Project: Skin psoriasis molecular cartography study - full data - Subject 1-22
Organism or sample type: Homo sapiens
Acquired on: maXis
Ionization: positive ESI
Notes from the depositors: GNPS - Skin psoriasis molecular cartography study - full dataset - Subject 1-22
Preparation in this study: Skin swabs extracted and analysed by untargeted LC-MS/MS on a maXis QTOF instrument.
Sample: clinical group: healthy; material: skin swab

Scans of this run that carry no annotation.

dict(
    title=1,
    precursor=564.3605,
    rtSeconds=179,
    mz=[133.0831, 177.1079, 259.9467, 262.1743, 296.0360, 305.1359, 325.2157, 547.3348, 548.3315, 564.3665],
    rel=[0.26, 0.10, 0.09, 0.09, 0.10, 0.08, 0.11, 0.41, 0.14, 1.00]
)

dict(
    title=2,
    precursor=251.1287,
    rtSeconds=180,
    mz=[163.9713, 172.9423, 175.0332, 186.8093, 215.1038, 228.0908, 233.1171, 235.0735, 249.0736, 251.1260],
    rel=[0.14, 0.16, 0.30, 0.14, 0.16, 0.15, 0.23, 0.19, 0.30, 1.00]
)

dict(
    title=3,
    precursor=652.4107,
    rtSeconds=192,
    mz=[89.0620, 133.0844, 221.1410, 307.1607, 349.2379, 367.2111, 388.0955, 635.3831, 636.3873, 652.4177],
    rel=[0.09, 0.13, 0.09, 0.09, 0.08, 0.12, 0.09, 0.33, 0.10, 1.00]
)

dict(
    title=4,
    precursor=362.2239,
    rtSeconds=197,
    mz=[89.0589, 107.0743, 133.0676, 133.0855, 147.0408, 155.1002, 162.0643, 177.1125, 182.0518, 221.1368],
    rel=[0.18, 0.18, 0.23, 1.00, 0.32, 0.19, 0.20, 0.53, 0.18, 0.32]
)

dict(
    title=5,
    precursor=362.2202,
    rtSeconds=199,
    mz=[89.0592, 133.0881, 149.0611, 167.0688, 177.1121, 239.1501, 243.1644, 311.0821, 325.1986, 345.1571],
    rel=[1.00, 0.86, 0.13, 0.24, 0.63, 0.18, 0.14, 0.15, 0.13, 0.15]
)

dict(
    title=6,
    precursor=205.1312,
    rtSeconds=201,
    mz=[179.1231, 205.1272],
    rel=[0.12, 1.00]
)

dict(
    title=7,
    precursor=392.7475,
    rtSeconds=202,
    mz=[89.0601, 102.0660, 133.0850, 134.0890, 168.0370, 176.0891, 177.1192, 221.1304, 239.1468, 265.1614],
    rel=[0.77, 0.11, 1.00, 0.23, 0.13, 0.13, 0.18, 0.12, 0.11, 0.15]
)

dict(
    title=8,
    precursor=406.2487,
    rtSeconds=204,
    mz=[117.0909, 133.0852, 134.0974, 139.0378, 151.1136, 155.1027, 177.1098, 178.1145, 181.0440, 327.2010],
    rel=[0.21, 0.89, 0.18, 0.19, 0.15, 0.19, 1.00, 0.26, 0.19, 0.25]
)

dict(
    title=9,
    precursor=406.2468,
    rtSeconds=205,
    mz=[89.0573, 117.0869, 133.0862, 177.1144, 217.0925, 221.1413, 230.9846, 244.0149, 370.2580, 404.1456],
    rel=[0.42, 0.13, 1.00, 0.85, 0.14, 0.38, 0.12, 0.15, 0.12, 0.13]
)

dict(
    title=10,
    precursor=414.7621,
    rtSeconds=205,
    mz=[89.0608, 133.0847, 167.0692, 177.1106, 205.1185, 221.1385, 225.1171, 283.1676, 309.1883, 346.1398],
    rel=[0.29, 0.99, 0.31, 1.00, 0.13, 0.25, 0.17, 0.17, 0.14, 0.12]
)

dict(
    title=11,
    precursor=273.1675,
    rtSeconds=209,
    mz=[107.0842, 168.9823, 177.1217, 183.1050, 215.0355, 249.2321, 255.1188, 255.1692],
    rel=[0.80, 0.84, 0.19, 0.43, 1.00, 0.47, 0.37, 0.60]
)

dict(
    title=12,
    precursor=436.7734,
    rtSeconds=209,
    mz=[133.0857, 135.1074, 173.0630, 177.1143, 181.0493, 235.0941, 283.0905, 286.0202, 399.1472, 435.2297],
    rel=[1.00, 0.17, 0.15, 0.34, 0.39, 0.20, 0.16, 0.17, 0.16, 0.27]
)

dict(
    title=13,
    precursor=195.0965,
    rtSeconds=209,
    mz=[113.9400, 148.0849, 176.0812, 195.0983],
    rel=[0.13, 0.22, 0.13, 1.00]
)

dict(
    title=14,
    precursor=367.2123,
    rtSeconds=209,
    mz=[109.0581, 240.1269, 251.1234, 252.0445, 291.1560, 312.1856, 329.1527, 330.1423, 365.1919, 367.2137],
    rel=[0.20, 0.20, 0.49, 0.32, 0.33, 0.22, 0.33, 0.23, 0.33, 1.00]
)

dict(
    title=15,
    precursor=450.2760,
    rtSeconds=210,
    mz=[89.0598, 133.0851, 175.0993, 177.1118, 178.1128, 195.1229, 199.1230, 283.1721, 309.1859, 327.1984],
    rel=[0.37, 1.00, 0.18, 0.92, 0.10, 0.09, 0.08, 0.10, 0.07, 0.12]
)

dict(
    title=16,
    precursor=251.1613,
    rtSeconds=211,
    mz=[172.9930, 201.0508, 207.1299, 210.0917, 221.0821, 233.1599, 251.1617],
    rel=[0.11, 0.07, 0.06, 0.08, 0.08, 0.05, 1.00]
)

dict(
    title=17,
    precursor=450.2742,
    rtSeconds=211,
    mz=[89.0596, 90.0649, 117.0908, 124.0814, 133.0868, 177.1129, 178.1164, 221.1386, 239.1521, 265.1642],
    rel=[0.51, 0.07, 0.07, 0.10, 1.00, 0.60, 0.16, 0.17, 0.11, 0.10]
)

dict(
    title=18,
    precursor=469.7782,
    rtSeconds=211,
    mz=[133.0823, 177.1128, 210.1138, 266.1638, 283.1773, 318.0919, 435.2312, 461.2577, 467.2551, 468.2704],
    rel=[0.75, 0.99, 0.61, 0.48, 0.58, 0.48, 0.57, 1.00, 0.63, 0.55]
)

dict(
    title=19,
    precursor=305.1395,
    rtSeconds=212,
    mz=[169.0791, 195.0164, 246.0387, 253.1244, 269.1658, 283.0520, 287.1393, 287.1689, 287.2230, 305.1388],
    rel=[0.07, 0.07, 0.07, 0.08, 0.06, 0.07, 0.06, 0.07, 0.07, 1.00]
)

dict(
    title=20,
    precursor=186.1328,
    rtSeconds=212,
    mz=[97.9957, 102.9738, 107.0486, 145.1069, 162.0988, 163.1170, 175.0353, 181.1255, 181.9807, 186.1308],
    rel=[0.23, 0.19, 0.13, 0.15, 0.15, 1.00, 0.26, 0.26, 0.24, 0.44]
)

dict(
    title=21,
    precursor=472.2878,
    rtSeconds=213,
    mz=[87.0437, 89.0583, 133.0856, 175.0932, 177.1115, 221.1394, 239.1446, 263.1465, 272.1662, 283.1782],
    rel=[0.07, 0.49, 1.00, 0.07, 0.49, 0.20, 0.11, 0.09, 0.07, 0.08]
)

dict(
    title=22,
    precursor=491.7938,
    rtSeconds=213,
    mz=[89.0602, 133.0856, 146.0918, 177.1102, 178.1171, 221.1367, 232.1306, 263.1473, 309.1835, 483.2796],
    rel=[0.29, 1.00, 0.14, 0.70, 0.22, 0.32, 0.20, 0.15, 0.14, 0.15]
)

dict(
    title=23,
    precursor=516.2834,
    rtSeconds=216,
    mz=[89.0579, 133.0888, 177.1106, 211.1729, 221.1408, 222.1402, 239.1515, 505.2980, 513.7975, 516.2892],
    rel=[0.85, 0.65, 0.91, 0.51, 0.48, 0.34, 0.64, 0.27, 0.50, 1.00]
)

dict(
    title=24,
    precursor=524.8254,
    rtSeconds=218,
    mz=[89.0592, 133.0844, 175.0963, 177.1136, 181.0512, 221.1361, 265.1612, 328.2121, 353.2158, 523.2446],
    rel=[0.29, 1.00, 0.09, 0.54, 0.08, 0.15, 0.11, 0.08, 0.16, 0.07]
)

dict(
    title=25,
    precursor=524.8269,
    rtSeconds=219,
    mz=[89.0593, 133.0856, 177.1120, 181.0481, 181.0956, 221.1349, 265.1632, 327.1862, 523.2562, 523.2802],
    rel=[0.40, 1.00, 0.33, 0.32, 0.14, 0.23, 0.18, 0.16, 0.14, 0.14]
)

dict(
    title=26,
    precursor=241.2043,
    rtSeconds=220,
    mz=[81.0676, 113.0628, 119.0940, 123.1183, 140.1427, 225.1135, 225.1363, 226.0635, 241.2027],
    rel=[0.25, 0.21, 0.16, 0.62, 0.09, 0.20, 0.11, 0.18, 1.00]
)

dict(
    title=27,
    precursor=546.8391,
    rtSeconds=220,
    mz=[89.0581, 133.0860, 177.1128, 178.1115, 221.1347, 265.1646, 283.1725, 309.1994, 317.6975, 327.1977],
    rel=[0.63, 1.00, 0.64, 0.10, 0.29, 0.13, 0.17, 0.10, 0.09, 0.11]
)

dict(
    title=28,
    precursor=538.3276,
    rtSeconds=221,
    mz=[89.0586, 95.0469, 101.0196, 131.0715, 133.0851, 177.1119, 195.1156, 221.1379, 259.0636, 283.1802],
    rel=[0.62, 0.20, 0.22, 0.30, 1.00, 0.77, 0.19, 0.70, 0.22, 0.32]
)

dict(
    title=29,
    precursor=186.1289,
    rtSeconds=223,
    mz=[85.0243, 107.0830, 122.0639, 145.1058, 163.1130, 164.1177, 169.1283, 181.1209, 183.1212, 186.1288],
    rel=[0.06, 0.04, 0.04, 0.17, 1.00, 0.10, 0.06, 0.17, 0.05, 0.61]
)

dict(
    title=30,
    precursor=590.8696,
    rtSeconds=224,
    mz=[89.0585, 133.0869, 134.0890, 175.0958, 177.1125, 210.1158, 221.1409, 283.1723, 309.1969, 441.2812],
    rel=[0.16, 1.00, 0.10, 0.10, 0.70, 0.09, 0.11, 0.14, 0.11, 0.08]
)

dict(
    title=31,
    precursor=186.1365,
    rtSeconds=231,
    mz=[107.0512, 145.1051, 163.1154, 164.1161, 174.2123, 181.1245],
    rel=[0.19, 0.21, 1.00, 0.40, 0.19, 0.53]
)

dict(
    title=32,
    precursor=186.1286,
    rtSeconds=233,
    mz=[98.0911, 99.9883, 109.0628, 127.0943, 140.9972, 163.1125, 163.9373, 164.1169, 181.1248, 186.1317],
    rel=[0.10, 0.07, 0.08, 0.13, 0.06, 1.00, 0.10, 0.23, 0.37, 0.57]
)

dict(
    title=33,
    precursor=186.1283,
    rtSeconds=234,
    mz=[79.0200, 97.0996, 117.0666, 127.0908, 128.0884, 145.1028, 163.1139, 164.1144, 181.1243, 186.1302],
    rel=[0.06, 0.08, 0.06, 0.08, 0.06, 0.07, 1.00, 0.07, 0.25, 0.70]
)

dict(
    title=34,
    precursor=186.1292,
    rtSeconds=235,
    mz=[85.0626, 94.0368, 99.0613, 107.0525, 145.1017, 163.1153, 164.1208, 181.1235, 181.9497, 186.1301],
    rel=[0.10, 0.08, 0.07, 0.08, 0.09, 1.00, 0.15, 0.42, 0.20, 0.99]
)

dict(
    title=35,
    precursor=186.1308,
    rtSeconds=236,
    mz=[144.1532, 145.1030, 153.0948, 163.1161, 168.1021, 177.0147, 181.1243, 183.1163, 186.1315],
    rel=[0.11, 0.17, 0.14, 0.67, 0.20, 0.15, 0.45, 0.07, 1.00]
)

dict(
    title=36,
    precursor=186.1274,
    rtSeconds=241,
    mz=[107.0564, 127.0951, 141.0961, 145.1032, 153.1228, 163.1150, 164.1108, 169.1202, 181.1023, 181.1260],
    rel=[0.07, 0.09, 0.07, 0.31, 0.06, 1.00, 0.19, 0.07, 0.07, 0.40]
)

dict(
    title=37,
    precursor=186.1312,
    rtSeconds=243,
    mz=[99.0662, 117.0712, 121.0689, 128.1046, 163.1119, 164.1160, 165.1089, 179.9515, 181.1283, 186.1297],
    rel=[0.09, 0.09, 0.09, 0.11, 1.00, 0.13, 0.10, 0.10, 0.20, 0.56]
)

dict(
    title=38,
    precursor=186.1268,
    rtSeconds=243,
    mz=[93.0352, 95.0138, 127.0941, 145.1016, 145.9315, 163.1140, 164.1135, 165.1129, 181.1238, 186.1301],
    rel=[0.12, 0.08, 0.06, 0.05, 0.05, 0.99, 0.23, 0.05, 0.34, 1.00]
)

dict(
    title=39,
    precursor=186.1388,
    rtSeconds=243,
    mz=[93.0342, 96.9977, 121.0670, 145.1027, 149.0591, 163.0846, 163.1140, 164.1175, 165.1197, 181.1262],
    rel=[0.14, 0.05, 0.10, 0.22, 0.06, 0.08, 1.00, 0.07, 0.05, 0.46]
)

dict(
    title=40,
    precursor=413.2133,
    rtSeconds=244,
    mz=[143.1038, 190.0818, 207.0723, 208.0724, 293.2129, 355.2299, 358.2029, 379.2513, 395.2437, 413.2136],
    rel=[0.11, 0.10, 0.10, 0.10, 0.11, 0.13, 0.10, 0.11, 0.10, 1.00]
)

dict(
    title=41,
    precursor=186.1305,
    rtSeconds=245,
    mz=[97.0482, 99.0649, 117.0733, 127.0915, 145.1013, 146.1088, 163.1147, 164.1167, 181.1247, 186.1283],
    rel=[0.10, 0.06, 0.09, 0.10, 0.22, 0.09, 1.00, 0.15, 0.32, 0.83]
)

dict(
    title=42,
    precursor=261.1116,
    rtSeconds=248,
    mz=[202.1053, 242.1420, 243.1389, 261.1129],
    rel=[0.10, 0.15, 0.12, 1.00]
)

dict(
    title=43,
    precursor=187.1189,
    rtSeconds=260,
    mz=[145.0658, 163.1090, 165.1149, 181.1192, 182.1336, 187.1200],
    rel=[0.34, 0.43, 0.41, 0.41, 0.40, 1.00]
)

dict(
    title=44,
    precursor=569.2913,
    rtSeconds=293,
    mz=[133.0851, 177.1202, 182.0906, 197.0715, 211.0968, 221.1411, 239.1516, 372.1558, 409.1849, 569.2952],
    rel=[0.15, 0.07, 0.08, 0.08, 0.10, 0.09, 0.09, 0.09, 0.10, 1.00]
)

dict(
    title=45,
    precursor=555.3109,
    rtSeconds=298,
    mz=[89.0616, 143.1087, 169.0313, 177.1176, 217.1455, 221.1341, 227.1195, 310.9810, 553.3012, 555.3134],
    rel=[0.10, 0.09, 0.09, 0.11, 0.15, 0.12, 0.10, 0.10, 0.15, 1.00]
)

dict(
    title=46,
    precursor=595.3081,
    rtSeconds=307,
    mz=[183.1083, 209.0779, 224.1081, 243.0621, 246.1516, 409.2256, 435.2119, 579.3046, 593.3517, 595.3079],
    rel=[0.06, 0.15, 0.07, 0.06, 0.08, 0.07, 0.11, 0.06, 0.07, 1.00]
)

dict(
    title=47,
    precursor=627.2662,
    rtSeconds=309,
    mz=[99.0429, 179.1164, 227.0552, 227.1287, 263.0728, 267.0908, 453.1813, 471.1912, 624.3246, 627.2692],
    rel=[0.16, 0.15, 0.14, 0.47, 0.18, 0.18, 0.18, 0.18, 0.16, 1.00]
)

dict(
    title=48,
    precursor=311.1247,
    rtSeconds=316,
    mz=[99.0767, 100.0508, 125.1007, 143.1064, 153.1283, 247.2072, 292.1929, 293.2041, 309.1935, 311.1276],
    rel=[0.16, 0.15, 0.14, 0.17, 0.15, 0.14, 0.17, 0.21, 0.16, 1.00]
)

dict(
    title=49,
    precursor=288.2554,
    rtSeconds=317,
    mz=[106.0879, 107.0950, 120.9525, 170.1075, 227.1984, 233.1836, 268.2650, 269.2653, 270.2367, 286.2659],
    rel=[1.00, 0.24, 0.14, 0.17, 0.37, 0.17, 0.34, 0.34, 0.16, 0.17]
)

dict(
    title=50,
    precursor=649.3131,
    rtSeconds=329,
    mz=[133.0797, 201.1513, 249.1118, 261.1509, 265.0974, 461.2235, 475.2390, 646.3801, 647.3199, 649.3181],
    rel=[0.08, 0.08, 0.14, 0.08, 0.10, 0.18, 0.10, 0.09, 0.11, 1.00]
)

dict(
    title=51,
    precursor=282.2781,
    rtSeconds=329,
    mz=[97.1022, 180.1448, 242.2015, 247.2479, 252.2533, 254.2471, 263.1945, 264.2594, 265.2631, 266.2240],
    rel=[0.61, 0.83, 0.67, 0.86, 0.51, 0.84, 0.91, 1.00, 0.47, 0.62]
)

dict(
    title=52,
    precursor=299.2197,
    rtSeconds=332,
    mz=[159.1373, 179.1075, 198.1595, 220.1891, 231.1733, 252.2658, 256.1866, 282.2803, 283.2855, 299.2174],
    rel=[0.04, 0.05, 0.04, 0.06, 0.05, 0.05, 0.04, 1.00, 0.08, 0.88]
)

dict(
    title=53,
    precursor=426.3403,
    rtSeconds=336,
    mz=[123.0833, 133.0823, 134.0829, 153.0697, 176.9593, 208.1419, 220.1218, 258.1570, 409.3151, 426.3368],
    rel=[0.27, 0.19, 0.16, 0.18, 0.16, 0.24, 0.17, 0.16, 1.00, 0.73]
)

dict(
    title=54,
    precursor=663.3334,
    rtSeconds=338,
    mz=[193.1268, 249.1075, 292.2028, 331.1595, 475.2306, 567.4424, 625.3831, 661.3088, 661.3787, 663.3389],
    rel=[0.09, 0.10, 0.10, 0.09, 0.26, 0.10, 0.10, 0.11, 0.10, 1.00]
)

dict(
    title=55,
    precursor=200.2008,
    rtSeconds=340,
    mz=[173.0791, 200.2001],
    rel=[0.25, 1.00]
)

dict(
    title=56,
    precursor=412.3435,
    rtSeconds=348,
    mz=[111.0902, 132.1007, 150.1087, 173.1102, 179.1354, 279.2019, 292.1727, 307.2598, 309.1928, 410.2246],
    rel=[0.33, 1.00, 0.32, 0.44, 0.35, 0.39, 0.48, 0.92, 0.38, 0.41]
)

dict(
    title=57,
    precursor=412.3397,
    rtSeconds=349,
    mz=[114.0968, 132.1006, 177.1249, 185.1306, 291.2180, 293.1706, 307.2614, 330.2044, 395.2765, 412.3417],
    rel=[0.09, 0.16, 0.09, 0.08, 0.09, 0.09, 0.16, 0.08, 0.08, 1.00]
)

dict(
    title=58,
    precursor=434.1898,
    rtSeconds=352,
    mz=[223.1406, 243.1624, 287.1952, 313.1965, 331.2103, 393.1694, 411.1695, 413.1879, 429.1795, 430.1834],
    rel=[0.27, 0.35, 0.38, 0.17, 0.32, 0.27, 1.00, 0.16, 0.22, 0.28]
)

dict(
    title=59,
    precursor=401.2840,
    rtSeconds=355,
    mz=[133.1037, 151.0969, 167.1019, 210.1603, 296.2962, 297.2976, 319.2823, 320.2892, 399.1795, 401.2871],
    rel=[0.02, 0.08, 0.02, 0.03, 0.15, 0.12, 0.12, 0.03, 0.09, 1.00]
)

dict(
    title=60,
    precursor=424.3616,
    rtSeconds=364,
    mz=[85.1060, 99.0056, 167.1023, 190.0235, 198.9874, 322.3097, 323.3098, 405.2537, 407.3373, 424.3585],
    rel=[0.05, 0.05, 0.05, 0.06, 0.04, 1.00, 0.15, 0.09, 0.24, 0.04]
)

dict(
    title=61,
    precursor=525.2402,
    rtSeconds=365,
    mz=[184.0740, 243.1603, 261.1686, 375.2394, 385.2915, 445.2895, 446.2809, 511.2659, 522.3481, 525.2368],
    rel=[0.13, 0.13, 0.14, 0.13, 0.17, 0.75, 0.14, 0.11, 0.25, 1.00]
)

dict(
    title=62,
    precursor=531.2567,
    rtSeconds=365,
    mz=[133.0880, 175.1109, 177.1081, 293.0734, 319.3153, 411.3068, 451.3614, 452.3772, 471.3419, 531.2548],
    rel=[0.14, 0.08, 0.11, 0.08, 0.08, 0.08, 0.83, 0.21, 0.11, 1.00]
)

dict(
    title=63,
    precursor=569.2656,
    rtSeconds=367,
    mz=[189.0399, 233.0711, 272.2608, 331.2189, 357.2351, 429.3146, 489.3165, 566.3015, 567.3194, 569.2672],
    rel=[0.09, 0.27, 0.13, 0.13, 0.08, 0.09, 0.42, 0.08, 0.10, 1.00]
)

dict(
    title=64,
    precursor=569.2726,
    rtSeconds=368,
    mz=[177.1128, 189.0487, 233.0715, 277.1060, 287.1919, 429.3149, 489.3124, 490.3231, 567.3202, 569.2648],
    rel=[0.05, 0.06, 0.11, 0.09, 0.09, 0.08, 0.30, 0.07, 0.06, 1.00]
)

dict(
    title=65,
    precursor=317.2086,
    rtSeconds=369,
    mz=[125.0927, 211.1495, 245.2198, 253.1069, 298.3095, 315.1646, 317.2074],
    rel=[0.09, 0.05, 0.12, 0.13, 0.08, 0.11, 1.00]
)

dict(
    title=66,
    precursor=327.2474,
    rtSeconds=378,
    mz=[118.0849, 135.0407, 137.1250, 170.0913, 254.1355, 285.2744, 309.2015, 311.1434, 325.2347, 327.2510],
    rel=[0.03, 0.05, 0.02, 0.03, 0.03, 0.10, 0.02, 0.04, 0.04, 1.00]
)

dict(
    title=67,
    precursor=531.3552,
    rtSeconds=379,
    mz=[133.0834, 227.1237, 343.2479, 344.2673, 369.2203, 371.2509, 387.2373, 513.3395, 529.3635, 531.3535],
    rel=[0.21, 0.17, 0.30, 0.21, 0.26, 0.44, 0.32, 0.22, 0.23, 1.00]
)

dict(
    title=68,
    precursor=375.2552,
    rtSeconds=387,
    mz=[106.0482, 113.0590, 191.1355, 195.1179, 198.1291, 271.2584, 280.2315, 289.2080, 316.2440, 375.2499],
    rel=[0.07, 0.11, 0.07, 0.11, 0.09, 0.10, 0.09, 0.08, 0.08, 1.00]
)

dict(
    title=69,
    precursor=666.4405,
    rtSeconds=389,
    mz=[89.0595, 133.0834, 161.1176, 177.1119, 184.0730, 185.0730, 283.2633, 325.2313, 663.4515, 666.4332],
    rel=[0.07, 0.08, 0.05, 0.09, 1.00, 0.05, 0.28, 0.07, 0.07, 0.49]
)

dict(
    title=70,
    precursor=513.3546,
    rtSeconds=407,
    mz=[117.0926, 173.1333, 203.1366, 204.1598, 255.1488, 283.2655, 453.3212, 453.3464, 495.3436, 513.3478],
    rel=[0.78, 0.62, 0.58, 0.62, 0.55, 0.60, 0.98, 0.74, 0.55, 1.00]
)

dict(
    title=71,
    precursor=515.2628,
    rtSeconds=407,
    mz=[133.0885, 189.1622, 203.1394, 283.2650, 285.2722, 435.3722, 436.3850, 453.3337, 454.3387, 515.2589],
    rel=[0.13, 0.09, 0.07, 0.28, 0.12, 0.14, 0.08, 0.15, 0.16, 1.00]
)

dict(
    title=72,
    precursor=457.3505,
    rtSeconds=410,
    mz=[100.1116, 113.0583, 155.0952, 221.1572, 239.1457, 273.1126, 419.2223, 439.3262, 455.3576, 457.3485],
    rel=[0.07, 0.07, 0.07, 0.09, 0.13, 0.09, 0.07, 0.07, 0.13, 1.00]
)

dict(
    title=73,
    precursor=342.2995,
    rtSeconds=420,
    mz=[86.0559, 104.0725, 121.1017, 189.1069, 227.1258, 240.2410, 277.0839, 324.2866, 325.2845],
    rel=[0.47, 0.29, 0.32, 0.32, 0.25, 0.36, 0.11, 1.00, 0.56]
)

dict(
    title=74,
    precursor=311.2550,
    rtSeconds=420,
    mz=[129.0931, 139.1132, 157.1307, 195.1689, 201.1699, 246.9848, 275.2855, 293.1780, 309.2036, 311.2547],
    rel=[0.08, 0.08, 0.11, 0.09, 0.10, 0.05, 0.10, 0.07, 0.03, 1.00]
)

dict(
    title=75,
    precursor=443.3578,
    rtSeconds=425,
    mz=[133.1003, 161.0923, 162.0992, 177.1116, 217.1917, 227.1843, 250.1721, 282.2895, 441.3335, 443.3544],
    rel=[0.08, 0.08, 0.09, 0.09, 0.08, 0.10, 0.10, 0.08, 0.13, 1.00]
)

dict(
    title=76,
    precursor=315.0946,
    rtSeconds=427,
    mz=[89.0641, 95.0819, 118.0906, 209.0225, 283.0303, 299.0623, 300.0580, 301.0579, 313.1737, 313.2751],
    rel=[0.03, 0.04, 0.03, 0.03, 0.05, 0.10, 0.15, 0.14, 0.05, 1.00]
)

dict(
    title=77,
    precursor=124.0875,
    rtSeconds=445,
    mz=[121.6629, 124.0870],
    rel=[0.04, 1.00]
)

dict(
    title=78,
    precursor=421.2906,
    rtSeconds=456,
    mz=[89.0630, 170.0973, 171.1466, 187.1436, 195.1212, 196.1324, 385.3293, 405.3586, 406.3649, 419.3047],
    rel=[0.18, 0.20, 0.24, 0.16, 0.44, 0.19, 0.15, 1.00, 0.55, 0.20]
)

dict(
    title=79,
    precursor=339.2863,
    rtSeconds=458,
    mz=[95.0863, 197.0663, 228.1056, 241.2107, 263.1577, 281.1431, 295.1165, 296.1472, 321.3141, 339.2856],
    rel=[0.16, 0.05, 0.06, 0.07, 0.06, 0.06, 0.06, 0.12, 0.10, 1.00]
)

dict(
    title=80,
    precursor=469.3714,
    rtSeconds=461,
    mz=[109.1000, 177.1550, 179.1801, 193.1610, 201.1668, 211.1382, 225.1648, 410.3509, 467.3608, 469.3718],
    rel=[0.28, 0.27, 0.34, 0.26, 0.29, 0.26, 0.26, 0.26, 0.46, 1.00]
)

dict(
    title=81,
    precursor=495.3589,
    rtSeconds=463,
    mz=[85.0635, 123.1213, 139.0746, 144.1095, 184.1124, 239.1322, 249.1867, 269.2392, 381.2775, 493.3517],
    rel=[0.33, 0.45, 0.38, 0.36, 0.30, 0.41, 0.40, 0.36, 0.67, 1.00]
)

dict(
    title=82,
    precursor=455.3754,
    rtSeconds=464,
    mz=[95.0874, 125.0973, 141.1287, 165.1287, 269.1328, 315.1560, 316.1538, 337.2890, 356.1753, 455.3711],
    rel=[0.10, 0.09, 0.12, 0.10, 0.09, 0.11, 0.12, 0.10, 0.09, 1.00]
)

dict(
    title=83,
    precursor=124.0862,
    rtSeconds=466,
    mz=[107.0601, 124.0869],
    rel=[0.06, 1.00]
)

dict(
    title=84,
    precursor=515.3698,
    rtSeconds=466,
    mz=[173.1401, 187.1491, 191.1820, 233.1536, 247.1724, 259.1665, 311.3033, 395.3290, 437.3426, 515.3773],
    rel=[0.15, 0.19, 0.45, 0.21, 0.20, 0.15, 0.17, 0.38, 0.33, 1.00]
)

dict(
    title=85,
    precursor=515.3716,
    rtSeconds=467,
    mz=[173.1304, 187.1480, 191.1424, 191.1799, 205.1559, 247.1688, 311.2981, 395.3344, 437.3372, 515.3773],
    rel=[0.35, 0.43, 0.22, 0.70, 0.23, 0.34, 0.26, 0.69, 0.35, 1.00]
)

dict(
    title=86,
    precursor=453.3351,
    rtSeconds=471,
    mz=[149.0239, 201.9564, 205.1592, 221.1449, 225.1670, 239.0849, 311.2976, 315.1512, 381.2736, 451.3448],
    rel=[0.66, 0.40, 0.42, 0.45, 0.34, 0.43, 1.00, 0.39, 0.34, 0.33]
)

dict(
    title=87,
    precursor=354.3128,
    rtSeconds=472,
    mz=[95.0172, 99.0626, 109.0689, 121.0640, 131.0876, 145.1021, 211.1868, 313.2924, 331.3014, 332.3039],
    rel=[0.08, 0.15, 0.07, 0.07, 0.06, 0.07, 0.06, 0.13, 1.00, 0.29]
)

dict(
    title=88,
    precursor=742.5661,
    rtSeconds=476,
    mz=[109.0994, 133.0863, 177.1095, 227.1272, 283.2582, 311.2949, 312.2976, 313.3002, 725.5311, 742.5634],
    rel=[0.02, 0.05, 0.05, 0.02, 0.02, 1.00, 0.23, 0.04, 0.05, 0.42]
)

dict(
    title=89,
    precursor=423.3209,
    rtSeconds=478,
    mz=[133.0555, 236.1301, 239.2426, 257.2500, 283.2075, 296.1714, 325.2455, 407.3871, 421.3271, 423.3190],
    rel=[0.06, 0.05, 0.04, 0.05, 0.06, 0.05, 0.04, 0.05, 0.06, 1.00]
)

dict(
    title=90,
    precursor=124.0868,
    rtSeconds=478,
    mz=[123.0939, 123.9670, 124.0359, 124.0864],
    rel=[0.04, 0.04, 0.12, 1.00]
)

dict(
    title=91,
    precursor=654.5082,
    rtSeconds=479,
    mz=[133.0860, 177.1150, 227.1277, 311.2943, 312.2936, 637.4930, 638.4965, 651.4426, 652.4504, 654.5140],
    rel=[0.05, 0.04, 0.04, 1.00, 0.19, 0.12, 0.04, 0.09, 0.09, 0.33]
)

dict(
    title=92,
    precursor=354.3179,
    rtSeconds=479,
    mz=[100.0599, 177.1278, 253.0499, 284.2970, 313.2903, 331.3035, 332.3076, 349.3134, 350.3083, 354.3186],
    rel=[0.07, 0.06, 0.06, 0.09, 0.14, 0.83, 0.26, 0.13, 0.07, 1.00]
)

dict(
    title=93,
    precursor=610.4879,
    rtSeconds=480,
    mz=[221.1366, 255.2381, 311.2944, 312.2977, 356.0676, 371.0930, 425.3351, 593.4628, 594.4573, 610.4799],
    rel=[0.04, 0.04, 1.00, 0.26, 0.04, 0.05, 0.09, 0.11, 0.07, 0.32]
)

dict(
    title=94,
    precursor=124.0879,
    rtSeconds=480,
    mz=[123.0564, 123.0867, 124.0367, 124.0864],
    rel=[0.02, 0.06, 0.05, 1.00]
)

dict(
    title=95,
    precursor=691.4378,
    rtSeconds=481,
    mz=[117.0907, 209.0757, 249.1118, 435.2004, 503.3314, 506.3418, 689.4229, 689.4666, 689.5203, 691.4379],
    rel=[0.05, 0.07, 0.06, 0.10, 0.08, 0.03, 0.04, 0.03, 0.04, 1.00]
)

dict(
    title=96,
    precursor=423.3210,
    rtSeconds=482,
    mz=[91.0539, 153.0516, 177.1596, 191.1712, 207.1735, 262.2722, 327.1948, 395.2296, 421.3491, 423.3190],
    rel=[0.07, 0.09, 0.08, 0.08, 0.09, 0.09, 0.08, 0.11, 0.11, 1.00]
)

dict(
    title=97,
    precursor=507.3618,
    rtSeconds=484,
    mz=[118.0881, 121.1005, 223.1407, 311.2853, 353.3030, 505.2931, 505.3542, 505.3922, 505.4424, 507.3639],
    rel=[0.08, 0.07, 0.07, 0.09, 0.08, 0.07, 0.12, 0.16, 0.12, 1.00]
)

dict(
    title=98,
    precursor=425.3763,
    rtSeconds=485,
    mz=[137.1353, 143.0655, 175.1449, 205.1945, 207.1692, 218.1999, 267.2714, 271.2408, 409.3291, 423.3174],
    rel=[0.80, 1.00, 0.81, 0.81, 0.66, 0.68, 0.69, 0.84, 0.75, 0.96]
)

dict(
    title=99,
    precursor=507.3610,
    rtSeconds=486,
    mz=[135.0808, 191.1448, 199.1316, 231.1074, 278.1759, 293.2083, 295.2636, 308.2251, 395.2889, 507.3641],
    rel=[0.06, 0.11, 0.06, 0.06, 0.07, 0.07, 0.07, 0.09, 0.06, 1.00]
)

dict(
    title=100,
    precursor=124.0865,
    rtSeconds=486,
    mz=[123.0917, 124.0346, 124.0867],
    rel=[0.03, 0.10, 1.00]
)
